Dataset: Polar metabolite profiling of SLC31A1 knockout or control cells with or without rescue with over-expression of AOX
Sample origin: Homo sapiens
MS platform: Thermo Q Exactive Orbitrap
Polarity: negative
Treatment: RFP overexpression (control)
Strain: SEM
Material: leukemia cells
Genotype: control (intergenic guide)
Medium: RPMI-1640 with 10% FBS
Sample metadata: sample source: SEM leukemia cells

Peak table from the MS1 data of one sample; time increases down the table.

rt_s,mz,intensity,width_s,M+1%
7,138.020,3.2e5,9,-
20,135.945,2.4e5,16,-
33,138.020,3.1e5,6,-
39,135.945,2.3e5,7,-
46,138.020,3.4e5,17,-
60,121.030,2.6e5,5,-
64,138.020,3.1e5,16,-
67,166.055,2.2e5,35,-
79,138.020,3.1e5,6,-
89,819.524,1.8e5,8,47
89,135.030,1.5e5,60,-
89,865.511,1.4e5,8,64
89,867.525,1.0e5,8,52
89,821.537,9.4e4,8,-
90,484.306,2.8e5,6,-
90,534.303,7.3e4,14,31
90,654.305,1.0e6,8,27
90,883.542,7.1e5,9,55
90,834.534,4.8e5,8,72
90,747.522,4.5e5,9,-
90,812.550,3.0e5,8,49
90,838.567,2.6e5,8,53
90,837.556,2.3e5,8,-
90,811.538,1.8e5,6,-
90,911.572,1.7e5,6,43
90,98.398,1.5e5,8,-
90,626.274,1.4e5,8,31
90,775.555,1.4e5,9,-
90,909.555,1.1e5,6,-
90,434.310,1.1e5,6,-
90,773.540,9.7e4,9,-
90,833.523,7.4e4,6,-
90,98.509,7.0e4,6,-
92,311.169,1.2e6,7,15
92,325.185,1.0e6,8,16
92,297.154,5.0e5,12,-
92,836.552,4.4e5,9,-
92,760.521,3.9e5,9,45
92,786.536,3.9e5,9,50
92,810.535,3.8e5,8,-
92,861.557,3.3e5,9,53
92,748.534,3.1e5,21,57
92,339.201,2.7e5,8,22
92,863.572,2.5e5,8,49
92,857.526,2.2e5,8,-
92,265.148,1.7e5,6,-
92,889.583,1.5e5,8,-
92,746.516,1.4e5,13,-
92,328.287,1.2e5,10,-
92,298.943,1.1e5,5,-
92,859.539,9.5e4,6,-
92,313.295,8.4e4,11,-
92,463.265,7.9e4,8,-
92,87.619,7.0e4,6,-
93,722.518,4.9e5,21,-
93,312.291,4.6e5,10,-
93,764.529,4.3e5,15,56
93,284.260,3.8e5,9,-
93,751.555,2.3e5,46,-
93,426.989,1.8e5,10,-
93,393.770,1.7e5,6,-
93,269.249,1.6e5,7,-
93,738.512,1.5e5,12,51
93,774.546,1.5e5,13,-
93,416.948,9.8e4,3,-
93,298.157,9.2e4,19,-
94,281.249,3.5e5,12,29
94,447.136,2.1e5,10,-
94,266.033,1.2e5,10,-
95,347.035,1.3e6,13,17
95,454.969,1.2e6,24,-
95,364.988,1.2e6,10,-
95,155.993,9.1e5,25,9
95,766.547,8.5e5,27,-
95,276.988,7.2e5,13,15
95,275.979,6.8e5,10,-
95,180.013,5.7e5,25,-
95,260.993,5.1e5,11,12
95,750.551,5.0e5,45,-
95,224.003,4.5e5,9,-
95,259.984,3.7e5,10,-
95,391.025,3.5e5,14,-
95,135.945,3.0e5,114,-
95,305.019,2.9e5,13,-
95,152.985,2.4e5,22,-
95,723.521,2.3e5,19,-
95,257.990,2.2e5,10,-
95,122.991,2.2e5,10,-
95,185.969,2.2e5,12,-
95,409.985,1.9e5,9,-
95,105.751,1.8e5,25,-
95,337.013,1.7e5,10,-
95,334.002,1.7e5,10,-
95,241.217,1.7e5,11,-
95,94.753,1.7e5,24,-
95,768.558,1.6e5,48,-
95,135.030,1.3e5,6,-
95,410.979,1.3e5,22,-
95,154.996,1.1e5,7,-
95,282.280,1.0e5,9,-
